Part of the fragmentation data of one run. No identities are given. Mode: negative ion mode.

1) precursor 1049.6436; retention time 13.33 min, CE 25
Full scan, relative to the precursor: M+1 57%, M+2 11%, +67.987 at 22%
mz: [112.9849, 180.9733, 248.9613]
rel_int: [100.0, 12.3, 10.3]

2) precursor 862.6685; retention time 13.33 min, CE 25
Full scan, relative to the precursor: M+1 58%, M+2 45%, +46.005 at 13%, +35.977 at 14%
mz: [168.0426, 357.2815, 383.2697, 403.6919, 419.1674, 444.9609, 610.6691, 661.9771, 712.2639, 785.6565, 802.6848, 812.6735, 862.6712]
rel_int: [43.7, 35.0, 22.7, 25.4, 23.7, 22.1, 23.3, 26.2, 22.6, 100.0, 42.1, 47.7, 38.7]

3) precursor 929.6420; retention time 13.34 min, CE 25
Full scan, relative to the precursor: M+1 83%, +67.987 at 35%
mz: [102.9560, 112.9846, 120.9219, 128.9588, 230.1450, 284.7853, 334.1646, 513.0643, 746.6353, 785.6560]
rel_int: [28.2, 15.7, 12.7, 38.9, 12.8, 14.6, 15.1, 14.3, 13.8, 100.0]

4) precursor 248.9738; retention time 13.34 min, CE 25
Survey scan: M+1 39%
mz: [112.9849, 248.9739]
rel_int: [13.9, 100.0]

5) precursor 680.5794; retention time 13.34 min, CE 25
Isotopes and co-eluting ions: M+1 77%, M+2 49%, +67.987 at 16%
mz: [94.8808, 301.9540, 419.5325]
rel_int: [45.2, 100.0, 52.1]

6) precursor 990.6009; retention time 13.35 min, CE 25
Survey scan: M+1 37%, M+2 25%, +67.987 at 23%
mz: [89.0238, 101.0238, 112.9849, 113.9990, 168.0111, 174.9559, 179.0563, 184.8436, 253.2186, 267.9699, 281.2502, 533.1597, 884.5818]
rel_int: [21.4, 32.3, 74.0, 14.6, 14.5, 16.4, 27.4, 16.7, 27.6, 100.0, 40.4, 15.6, 16.4]

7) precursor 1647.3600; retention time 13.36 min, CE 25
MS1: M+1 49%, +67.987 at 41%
mz: [78.9582, 168.0424, 785.6567, 786.6601, 787.6589]
rel_int: [8.3, 13.4, 100.0, 83.3, 4.7]

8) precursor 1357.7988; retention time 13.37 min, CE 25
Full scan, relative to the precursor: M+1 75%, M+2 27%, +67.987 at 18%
mz: [112.9846, 113.0238, 142.9920, 225.2414, 405.7662, 525.4589, 1175.8239]
rel_int: [40.3, 29.5, 27.1, 27.3, 24.8, 26.2, 100.0]

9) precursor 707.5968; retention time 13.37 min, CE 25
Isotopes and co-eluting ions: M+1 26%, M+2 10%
mz: [89.5908, 112.1340, 221.6207]
rel_int: [100.0, 93.0, 87.4]

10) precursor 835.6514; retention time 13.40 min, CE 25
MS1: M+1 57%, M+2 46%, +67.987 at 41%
mz: [78.9580, 132.8325, 168.0424, 283.2652, 301.9004, 775.6613, 785.6561]
rel_int: [8.2, 4.4, 17.1, 5.6, 7.5, 11.5, 100.0]

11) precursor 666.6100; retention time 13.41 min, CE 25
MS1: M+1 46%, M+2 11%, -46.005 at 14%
mz: [362.3435, 390.3759, 588.5782, 620.6005]
rel_int: [5.6, 7.3, 4.2, 100.0]

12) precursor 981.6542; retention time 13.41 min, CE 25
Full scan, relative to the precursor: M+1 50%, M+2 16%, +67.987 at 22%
mz: [112.9849, 180.9729, 785.6592]
rel_int: [100.0, 11.1, 10.5]

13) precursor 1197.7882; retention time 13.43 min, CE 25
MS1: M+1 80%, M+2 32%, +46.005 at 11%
mz: [95.9133, 131.1396, 145.9178, 254.2430, 370.2744, 420.6637, 951.0236, 1197.7704]
rel_int: [52.5, 49.9, 54.9, 53.3, 51.9, 69.3, 53.1, 100.0]

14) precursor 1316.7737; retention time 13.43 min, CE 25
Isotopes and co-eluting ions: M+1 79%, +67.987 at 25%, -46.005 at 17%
mz: [89.0234, 101.0234, 112.9849, 113.0240, 119.0343, 143.0346, 161.0450, 179.0562, 221.0666, 243.0476, 810.6793, 1071.4341, 1134.7941, 1156.7798]
rel_int: [18.0, 20.0, 100.0, 9.4, 10.1, 11.1, 18.6, 31.3, 13.1, 9.9, 11.1, 7.0, 48.9, 9.4]

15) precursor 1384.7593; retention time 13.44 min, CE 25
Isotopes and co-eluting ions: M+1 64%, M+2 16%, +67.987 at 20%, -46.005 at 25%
mz: [76.9141, 110.6944, 112.9849, 157.5614, 166.2620, 426.6771]
rel_int: [14.1, 14.5, 100.0, 14.5, 13.1, 16.4]

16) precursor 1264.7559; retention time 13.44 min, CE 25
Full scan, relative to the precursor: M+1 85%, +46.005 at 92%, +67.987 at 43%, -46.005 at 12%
mz: [89.0236, 101.0237, 113.0238, 126.9047, 161.0455, 170.1030, 179.0559, 217.8523, 221.0672, 421.0707, 1134.7931, 1172.7411]
rel_int: [22.2, 16.8, 12.4, 29.8, 30.6, 14.7, 38.7, 14.6, 16.5, 18.1, 35.4, 100.0]

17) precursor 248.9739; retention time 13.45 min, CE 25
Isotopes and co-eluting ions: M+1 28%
mz: [112.9848, 142.9822, 156.0337, 248.9739]
rel_int: [8.6, 0.6, 0.6, 100.0]

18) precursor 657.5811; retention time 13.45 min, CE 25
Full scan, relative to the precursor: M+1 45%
mz: [116.1505, 207.7944, 262.7470, 626.2540]
rel_int: [88.3, 95.8, 100.0, 95.0]

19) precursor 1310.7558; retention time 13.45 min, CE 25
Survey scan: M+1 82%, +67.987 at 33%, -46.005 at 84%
mz: [96.9576, 174.9553, 194.9996, 203.1915, 275.0096, 296.9927, 334.9019, 851.0474, 1172.7437]
rel_int: [24.1, 32.4, 24.8, 20.3, 21.9, 27.0, 23.2, 26.4, 100.0]

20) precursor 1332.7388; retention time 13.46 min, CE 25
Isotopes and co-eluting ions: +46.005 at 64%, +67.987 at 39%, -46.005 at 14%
mz: [112.9856, 143.0344, 257.7983, 405.4316, 788.0746, 1134.7745, 1172.7365]
rel_int: [41.7, 39.4, 43.1, 41.1, 34.9, 46.2, 100.0]

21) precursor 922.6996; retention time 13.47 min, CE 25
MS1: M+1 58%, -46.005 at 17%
mz: [99.0922, 112.9850, 150.8865, 228.9262, 280.1232, 301.9032, 303.2340, 329.2497, 550.4261, 576.4416, 681.3136, 689.7081, 807.1535, 862.6700]
rel_int: [5.9, 43.4, 5.8, 5.9, 5.3, 12.8, 81.8, 100.0, 13.9, 7.2, 5.8, 8.1, 6.5, 62.5]

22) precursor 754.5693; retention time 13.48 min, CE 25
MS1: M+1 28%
mz: [89.0236, 115.9203, 158.9753, 175.8944, 199.7827, 281.2466, 335.2979, 378.6636, 447.1535, 743.6752]
rel_int: [96.2, 81.8, 100.0, 16.9, 15.5, 17.4, 44.0, 17.8, 21.5, 18.9]

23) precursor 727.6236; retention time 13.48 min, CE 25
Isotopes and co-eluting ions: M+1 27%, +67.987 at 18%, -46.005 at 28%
mz: [281.2498, 282.2527, 317.1407, 336.2818, 354.1232, 355.7791, 644.5767]
rel_int: [100.0, 43.9, 28.4, 27.2, 28.0, 34.0, 29.5]

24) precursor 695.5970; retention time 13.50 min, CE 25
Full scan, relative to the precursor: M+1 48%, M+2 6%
mz: [125.8762, 301.9022, 373.0981, 633.9914]
rel_int: [51.6, 100.0, 54.3, 53.4]

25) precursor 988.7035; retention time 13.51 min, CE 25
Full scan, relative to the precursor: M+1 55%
mz: [89.0234, 101.0234, 113.0238, 161.0449, 174.9557, 179.0561, 283.2432, 301.9811, 327.2339, 390.3031, 393.3757, 646.6175, 692.6645, 928.6884]
rel_int: [27.8, 23.2, 17.0, 21.4, 18.9, 24.8, 37.5, 10.8, 100.0, 10.5, 69.4, 16.1, 12.5, 54.0]

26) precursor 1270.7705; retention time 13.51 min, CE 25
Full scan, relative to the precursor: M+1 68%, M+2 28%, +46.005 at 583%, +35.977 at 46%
mz: [87.0081, 89.0237, 101.0236, 113.0235, 119.0347, 143.0347, 161.0448, 179.0562, 221.0672, 243.0491, 648.6348, 810.6757, 1134.7946, 1156.7670]
rel_int: [26.0, 76.4, 89.5, 45.7, 30.8, 56.6, 50.2, 69.3, 37.3, 59.3, 28.1, 31.6, 100.0, 46.3]

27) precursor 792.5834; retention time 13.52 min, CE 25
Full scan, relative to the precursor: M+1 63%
mz: [100.9329, 115.9200, 123.1094, 126.9042, 158.9752, 255.2336, 304.8407, 497.2834, 587.4631, 732.5961]
rel_int: [18.1, 100.0, 4.3, 38.7, 68.4, 16.8, 4.6, 4.9, 4.7, 7.7]

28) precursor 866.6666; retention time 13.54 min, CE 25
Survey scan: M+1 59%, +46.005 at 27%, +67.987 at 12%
mz: [255.2335, 259.2430, 303.2339, 520.4182, 806.6434]
rel_int: [4.0, 5.0, 100.0, 5.2, 15.4]

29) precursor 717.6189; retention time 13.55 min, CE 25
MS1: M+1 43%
mz: [82.9532, 84.0081, 253.2179, 254.2224, 255.2343, 281.2486, 282.2528, 544.2690, 667.9845]
rel_int: [23.8, 100.0, 56.3, 33.6, 53.7, 69.5, 48.7, 22.6, 22.0]

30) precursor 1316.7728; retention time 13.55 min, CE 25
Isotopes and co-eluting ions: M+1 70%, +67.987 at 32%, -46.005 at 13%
mz: [89.0238, 101.0234, 112.9850, 113.0237, 143.0342, 161.0449, 179.0558, 180.9729, 221.0672, 243.0491, 522.5997, 810.6735, 1134.7906, 1156.7739]
rel_int: [18.3, 14.8, 100.0, 8.2, 8.2, 15.6, 25.6, 10.0, 9.9, 8.2, 7.0, 10.3, 48.2, 16.5]

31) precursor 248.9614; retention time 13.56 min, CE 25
mz: [112.9849]
rel_int: [100.0]

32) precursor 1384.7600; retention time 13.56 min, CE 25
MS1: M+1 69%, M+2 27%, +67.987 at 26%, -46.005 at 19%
mz: [112.9847, 261.0551, 420.2373, 473.9515, 565.7981, 1156.7538, 1338.1042]
rel_int: [100.0, 15.2, 18.3, 15.8, 16.0, 18.5, 19.2]

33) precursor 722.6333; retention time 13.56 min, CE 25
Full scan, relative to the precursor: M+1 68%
mz: [89.0236, 303.2340]
rel_int: [100.0, 15.5]

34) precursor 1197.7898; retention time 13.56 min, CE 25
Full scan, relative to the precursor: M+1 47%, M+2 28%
mz: [81.3789, 148.0659, 261.3153, 266.6875, 331.5410]
rel_int: [74.5, 82.7, 97.2, 88.0, 100.0]

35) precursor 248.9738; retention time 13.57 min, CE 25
mz: [112.9849, 248.9740]
rel_int: [55.1, 100.0]

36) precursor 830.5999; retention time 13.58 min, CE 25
mz: [89.0234, 101.0236, 113.0236, 119.0341, 179.0552, 217.8446, 281.2496, 283.2422, 327.2365, 364.3616, 622.6172, 770.5729, 784.6720]
rel_int: [31.8, 27.6, 12.7, 19.1, 10.4, 5.7, 100.0, 5.9, 8.4, 4.8, 63.9, 20.9, 46.7]

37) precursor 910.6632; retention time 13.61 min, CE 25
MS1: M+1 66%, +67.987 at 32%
mz: [112.9848]
rel_int: [100.0]

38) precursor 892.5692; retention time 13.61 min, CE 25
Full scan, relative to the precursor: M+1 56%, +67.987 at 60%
mz: [112.9849, 214.7605, 281.2499, 309.2808, 329.2494, 337.3123, 431.3315, 436.2822, 464.3175, 529.8039, 756.5941, 824.5828, 832.6587]
rel_int: [10.7, 5.0, 53.5, 93.0, 62.3, 42.3, 5.2, 5.7, 9.8, 4.7, 100.0, 10.4, 17.6]

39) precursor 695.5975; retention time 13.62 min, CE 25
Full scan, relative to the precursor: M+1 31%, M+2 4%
mz: [149.1711, 155.2046, 329.6747]
rel_int: [100.0, 91.3, 91.1]

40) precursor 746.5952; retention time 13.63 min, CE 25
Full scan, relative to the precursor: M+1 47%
mz: [112.9849, 183.0966, 215.2331, 217.8343, 255.2339, 281.2498, 282.2517, 283.2438, 327.2348, 410.0473, 436.2848]
rel_int: [100.0, 7.2, 8.6, 8.5, 9.1, 17.1, 25.2, 8.9, 17.3, 8.2, 9.8]

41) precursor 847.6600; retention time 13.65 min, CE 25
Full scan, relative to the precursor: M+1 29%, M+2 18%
mz: [168.0426, 253.2182, 281.2494, 282.2533, 309.2817, 337.3131, 338.3164, 787.6644]
rel_int: [14.2, 9.5, 32.3, 22.4, 5.0, 6.8, 5.7, 100.0]

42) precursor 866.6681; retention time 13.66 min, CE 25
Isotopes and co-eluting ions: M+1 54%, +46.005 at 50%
mz: [259.2441, 303.2339, 806.6453, 866.6746]
rel_int: [5.5, 100.0, 15.9, 4.2]

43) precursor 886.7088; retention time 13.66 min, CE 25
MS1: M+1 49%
mz: [78.9582, 89.0236, 168.0426, 281.2491, 337.3130, 411.2106, 520.2413, 576.3009, 825.6866, 826.6926]
rel_int: [8.3, 93.1, 23.8, 11.9, 5.6, 4.4, 4.3, 7.4, 4.7, 100.0]

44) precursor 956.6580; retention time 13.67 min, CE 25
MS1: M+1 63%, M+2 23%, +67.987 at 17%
mz: [100.9330, 112.9850, 115.9200, 126.9043, 158.9754, 253.2161, 281.2474, 538.9508]
rel_int: [10.9, 100.0, 89.9, 13.8, 61.9, 11.0, 14.6, 7.1]

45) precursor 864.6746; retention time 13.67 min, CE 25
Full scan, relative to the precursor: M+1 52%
mz: [89.0237, 101.0238, 113.0240, 119.0340, 214.9975, 301.8933, 303.2347, 634.6111, 666.6447, 796.6788, 809.5871, 818.6323, 828.7001, 864.6815]
rel_int: [57.5, 34.9, 23.2, 26.5, 19.1, 32.7, 19.1, 31.8, 25.6, 27.7, 21.5, 57.3, 43.9, 100.0]

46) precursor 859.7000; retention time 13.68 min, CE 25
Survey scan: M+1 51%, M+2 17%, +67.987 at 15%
mz: [78.9582, 168.0429, 799.6729]
rel_int: [5.8, 18.1, 100.0]

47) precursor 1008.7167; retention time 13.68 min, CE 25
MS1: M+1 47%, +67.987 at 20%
mz: [89.0236, 101.0238, 112.9852, 113.0239, 119.0346, 143.0349, 161.0455, 179.0564, 301.9484, 648.6334, 792.6666, 810.6934, 972.7404, 1008.7254]
rel_int: [47.9, 39.2, 26.4, 28.6, 22.8, 15.6, 21.3, 35.7, 12.8, 11.5, 13.8, 13.9, 100.0, 60.9]

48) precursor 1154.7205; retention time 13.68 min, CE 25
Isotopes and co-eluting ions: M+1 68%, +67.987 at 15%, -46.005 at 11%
mz: [89.0237, 112.9849, 180.9729, 301.9487, 972.7329, 994.7155]
rel_int: [4.5, 100.0, 13.5, 4.9, 14.0, 4.1]

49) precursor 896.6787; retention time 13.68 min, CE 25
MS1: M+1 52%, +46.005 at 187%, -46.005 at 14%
mz: [89.0233, 110.9360, 245.0060, 259.2421, 303.2335, 550.4312, 605.8718, 629.8199, 721.8320, 836.6563]
rel_int: [7.6, 8.5, 7.9, 12.1, 100.0, 10.2, 10.2, 8.2, 10.0, 42.4]

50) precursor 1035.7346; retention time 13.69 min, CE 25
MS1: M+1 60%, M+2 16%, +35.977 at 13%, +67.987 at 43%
mz: [89.9813, 93.4946, 109.6487, 231.5110, 999.7557, 1035.7360]
rel_int: [61.6, 74.4, 66.6, 74.7, 91.2, 100.0]

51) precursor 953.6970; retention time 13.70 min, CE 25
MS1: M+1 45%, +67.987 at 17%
mz: [112.9850, 825.6911]
rel_int: [100.0, 8.7]

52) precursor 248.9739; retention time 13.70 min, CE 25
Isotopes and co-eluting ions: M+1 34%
mz: [112.9849, 213.6501, 248.9740]
rel_int: [12.5, 1.9, 100.0]

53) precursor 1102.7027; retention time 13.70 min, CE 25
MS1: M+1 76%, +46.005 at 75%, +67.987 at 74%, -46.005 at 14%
mz: [75.0556, 89.0233, 102.9565, 126.9046, 128.0351, 128.9588, 259.0135, 305.0216, 423.4786, 660.3346, 830.6224, 972.7389, 1010.6940, 1056.6943]
rel_int: [12.4, 11.8, 13.7, 14.1, 12.5, 49.1, 30.2, 16.3, 12.7, 12.0, 42.7, 47.9, 100.0, 63.6]

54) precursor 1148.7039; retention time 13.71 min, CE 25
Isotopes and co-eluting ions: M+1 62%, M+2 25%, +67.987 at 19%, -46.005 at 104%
mz: [89.0235, 101.0239, 113.0239, 118.9649, 143.0347, 146.9610, 161.0457, 174.9558, 179.0558, 221.0664, 261.2444, 830.6226, 1010.6934, 1056.6941]
rel_int: [22.2, 29.5, 11.7, 10.5, 24.0, 47.6, 19.9, 100.0, 36.4, 15.1, 9.5, 16.0, 44.0, 39.6]

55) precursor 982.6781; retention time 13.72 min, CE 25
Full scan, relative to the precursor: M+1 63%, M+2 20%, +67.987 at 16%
mz: [112.9849, 365.1783, 906.7678]
rel_int: [100.0, 4.2, 4.1]

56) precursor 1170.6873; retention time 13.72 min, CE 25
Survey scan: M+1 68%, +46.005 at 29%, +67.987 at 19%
mz: [112.9851, 123.0401, 259.0143, 261.1729, 551.2495, 639.0398, 1010.6861, 1056.6967, 1078.6754]
rel_int: [80.4, 19.6, 32.8, 19.2, 21.3, 23.8, 100.0, 74.7, 33.3]

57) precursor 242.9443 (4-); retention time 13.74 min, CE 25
mz: [146.9607, 174.9560]
rel_int: [9.8, 100.0]

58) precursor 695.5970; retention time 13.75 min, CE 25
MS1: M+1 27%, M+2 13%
mz: [77.6026, 181.4501, 353.3038, 527.5075, 578.4432]
rel_int: [88.4, 96.6, 93.5, 97.3, 100.0]

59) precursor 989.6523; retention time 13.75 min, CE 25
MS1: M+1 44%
mz: [146.9608, 174.9560, 301.9474]
rel_int: [26.2, 100.0, 10.8]

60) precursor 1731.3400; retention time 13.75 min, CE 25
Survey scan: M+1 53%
mz: [78.9578, 253.2191, 281.2493, 282.2537, 309.2816, 310.2849, 337.3138, 741.3848, 756.5939, 757.6017, 799.6690, 800.6754, 801.6876, 1058.9147]
rel_int: [10.0, 13.0, 100.0, 28.1, 42.0, 11.5, 41.0, 12.4, 58.4, 60.8, 24.7, 62.7, 22.8, 12.0]

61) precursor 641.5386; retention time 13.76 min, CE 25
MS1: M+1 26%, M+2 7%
mz: [83.0653, 139.8489, 155.1110, 237.9513, 386.4699, 470.4058, 540.1409]
rel_int: [90.1, 82.4, 82.7, 94.3, 83.0, 92.4, 100.0]

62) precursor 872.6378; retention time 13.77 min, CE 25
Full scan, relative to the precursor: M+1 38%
mz: [78.9582, 152.9954, 279.2340, 281.2502, 301.9500, 307.2653, 335.2985, 367.3598, 417.2415, 503.3537, 521.3622, 785.6105, 812.6582, 872.6341]
rel_int: [34.5, 58.9, 93.1, 50.7, 12.8, 25.6, 24.0, 100.0, 16.3, 71.7, 19.2, 69.6, 85.9, 20.5]

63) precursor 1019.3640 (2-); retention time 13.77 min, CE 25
mz: [89.0236, 101.0236, 113.0237, 119.0343, 143.0343, 161.0453, 179.0561, 649.6357, 793.6786, 811.6873, 972.7413, 973.7427]
rel_int: [17.8, 12.6, 9.1, 7.5, 4.9, 6.8, 10.4, 6.3, 6.6, 6.8, 9.5, 100.0]

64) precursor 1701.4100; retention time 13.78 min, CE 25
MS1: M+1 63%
mz: [78.9580, 90.6985, 109.6799, 168.0434, 193.0934, 226.2748, 381.1405, 575.1729, 728.6063, 799.6704, 800.6752, 825.6886, 826.6920, 1416.0355]
rel_int: [20.8, 5.1, 5.1, 28.1, 4.9, 5.1, 7.1, 5.9, 8.1, 86.8, 84.0, 100.0, 83.3, 7.1]

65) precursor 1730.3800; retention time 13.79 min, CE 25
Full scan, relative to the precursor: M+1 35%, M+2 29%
mz: [78.9580, 112.9851, 148.6243, 168.0428, 281.2489, 309.2807, 365.3424, 489.9283, 756.5939, 797.7789, 799.6724, 800.6777, 854.6686, 855.6702]
rel_int: [8.1, 6.5, 4.6, 11.7, 20.2, 6.0, 5.2, 4.5, 12.4, 5.0, 100.0, 95.5, 12.2, 6.4]

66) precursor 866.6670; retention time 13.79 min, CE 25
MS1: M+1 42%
mz: [303.2344, 368.7231, 378.9286, 806.6422]
rel_int: [100.0, 11.7, 13.5, 14.5]

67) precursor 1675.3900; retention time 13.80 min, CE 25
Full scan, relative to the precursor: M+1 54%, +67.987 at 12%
mz: [78.9582, 168.0429, 799.6734, 800.6767]
rel_int: [9.3, 13.5, 100.0, 98.2]

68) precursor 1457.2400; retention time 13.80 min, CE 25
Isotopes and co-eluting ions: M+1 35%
mz: [168.0425, 216.1283, 608.5889, 735.1720, 799.6735, 800.6768, 1190.8997, 1425.7332, 1446.3724]
rel_int: [19.4, 16.2, 17.1, 17.9, 86.9, 100.0, 16.7, 20.5, 17.6]

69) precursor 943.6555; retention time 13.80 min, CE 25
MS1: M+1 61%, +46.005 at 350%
mz: [109.0844, 128.9592, 129.1111, 168.0418, 259.3122, 301.9501, 302.9123, 488.9548, 799.6728]
rel_int: [7.8, 17.6, 8.1, 10.1, 9.4, 14.3, 8.9, 10.6, 100.0]

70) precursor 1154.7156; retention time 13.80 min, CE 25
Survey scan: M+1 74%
mz: [79.0157, 112.9847, 179.8076, 588.0128, 704.1927, 1062.0697]
rel_int: [21.1, 100.0, 26.4, 23.0, 23.1, 25.3]

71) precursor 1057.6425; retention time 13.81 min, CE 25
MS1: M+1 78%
mz: [174.9558, 213.2033, 236.2491, 242.9446, 334.9046]
rel_int: [100.0, 6.6, 7.0, 14.8, 8.2]

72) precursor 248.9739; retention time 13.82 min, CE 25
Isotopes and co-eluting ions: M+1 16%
mz: [112.9851, 248.9739]
rel_int: [0.7, 100.0]

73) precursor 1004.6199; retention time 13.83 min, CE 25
mz: [78.9579, 183.1679, 193.0824, 223.9765, 267.9689, 660.3579, 793.7935, 898.5952]
rel_int: [16.8, 10.4, 9.9, 12.5, 100.0, 31.1, 13.7, 23.3]

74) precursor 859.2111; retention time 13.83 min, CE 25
mz: [78.9581, 168.0430, 799.6736]
rel_int: [5.2, 19.7, 100.0]

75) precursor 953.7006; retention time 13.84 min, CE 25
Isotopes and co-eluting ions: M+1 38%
mz: [112.9851, 213.5754, 250.1162]
rel_int: [100.0, 54.9, 14.8]

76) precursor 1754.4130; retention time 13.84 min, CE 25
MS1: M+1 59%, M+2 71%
mz: [78.9583, 80.8637, 94.6095, 146.4881, 168.0451, 220.6576, 301.8974, 719.1155, 799.6748, 800.6733, 1546.5950]
rel_int: [12.2, 8.4, 10.8, 10.6, 14.2, 10.0, 21.6, 11.3, 100.0, 53.1, 12.7]

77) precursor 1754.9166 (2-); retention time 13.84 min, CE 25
mz: [113.8959, 165.2769, 166.0670, 215.5641, 799.6727, 800.6739, 801.6794, 972.7458, 1334.8231, 2089.0979]
rel_int: [5.8, 5.3, 5.2, 6.2, 100.0, 58.1, 10.3, 12.1, 7.2, 8.5]

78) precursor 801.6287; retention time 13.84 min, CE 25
mz: [78.9582, 122.9848, 168.0429, 169.0465, 170.0473]
rel_int: [45.4, 9.8, 100.0, 19.6, 8.4]

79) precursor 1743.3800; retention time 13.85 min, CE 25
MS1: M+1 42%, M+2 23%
mz: [112.9849, 799.6727, 800.6754]
rel_int: [100.0, 22.1, 22.8]

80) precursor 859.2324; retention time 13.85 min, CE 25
mz: [78.9581, 168.0429, 799.6732]
rel_int: [4.8, 17.9, 100.0]

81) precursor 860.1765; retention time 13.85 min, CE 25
mz: [78.9581, 168.0428, 799.6737, 800.6766]
rel_int: [17.0, 39.8, 97.1, 100.0]

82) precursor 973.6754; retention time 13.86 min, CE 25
mz: [87.0077, 89.0236, 101.0237, 113.0237, 115.9202, 119.0341, 130.9831, 143.0344, 158.9776, 161.0455, 179.0559, 649.6364, 793.6789, 811.6880]
rel_int: [11.3, 100.0, 77.8, 52.7, 26.7, 39.7, 20.5, 24.8, 75.6, 29.1, 46.3, 27.8, 12.5, 18.6]

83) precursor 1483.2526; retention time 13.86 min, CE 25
mz: [340.7808, 390.0674, 444.6995, 446.9502, 447.5144, 786.2739, 800.6786, 1217.0674]
rel_int: [52.9, 60.8, 53.8, 53.2, 66.3, 60.0, 100.0, 67.8]

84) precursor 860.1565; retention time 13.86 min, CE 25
mz: [78.9582, 168.0429, 799.6733, 800.6766]
rel_int: [10.3, 29.1, 100.0, 45.4]

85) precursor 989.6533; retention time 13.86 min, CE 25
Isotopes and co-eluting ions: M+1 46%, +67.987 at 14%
mz: [146.9607, 174.9560]
rel_int: [26.8, 100.0]

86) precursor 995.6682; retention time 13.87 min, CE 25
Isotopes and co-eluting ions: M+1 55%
mz: [112.9849, 180.9734, 799.6693]
rel_int: [100.0, 10.1, 9.0]

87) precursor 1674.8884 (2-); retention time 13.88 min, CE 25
mz: [799.6733, 800.6768, 859.6941]
rel_int: [100.0, 46.9, 5.2]

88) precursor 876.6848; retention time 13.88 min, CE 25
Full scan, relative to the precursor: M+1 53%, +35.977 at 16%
mz: [78.9580, 203.7636, 328.2374, 367.3609, 368.3605, 799.6688, 876.6772]
rel_int: [14.6, 13.0, 16.2, 14.0, 14.8, 100.0, 25.5]

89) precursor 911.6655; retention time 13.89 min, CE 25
mz: [78.9582, 79.9560, 96.9593, 96.9688, 209.1238, 715.5469]
rel_int: [11.6, 4.7, 100.0, 26.5, 5.7, 6.4]

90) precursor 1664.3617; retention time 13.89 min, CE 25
mz: [78.9580, 168.0429, 301.9474, 499.3988, 799.6743, 800.6863]
rel_int: [8.4, 5.8, 9.6, 4.9, 100.0, 4.4]

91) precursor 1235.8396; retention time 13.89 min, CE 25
mz: [200.4610, 382.8493, 1133.5186]
rel_int: [88.6, 98.9, 100.0]

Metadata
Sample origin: Homo sapiens
MS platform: ABI Sciex 6600 TripleTOF
Material: Cultured cells
Strain: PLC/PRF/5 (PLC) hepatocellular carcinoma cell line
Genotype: wild type
Sample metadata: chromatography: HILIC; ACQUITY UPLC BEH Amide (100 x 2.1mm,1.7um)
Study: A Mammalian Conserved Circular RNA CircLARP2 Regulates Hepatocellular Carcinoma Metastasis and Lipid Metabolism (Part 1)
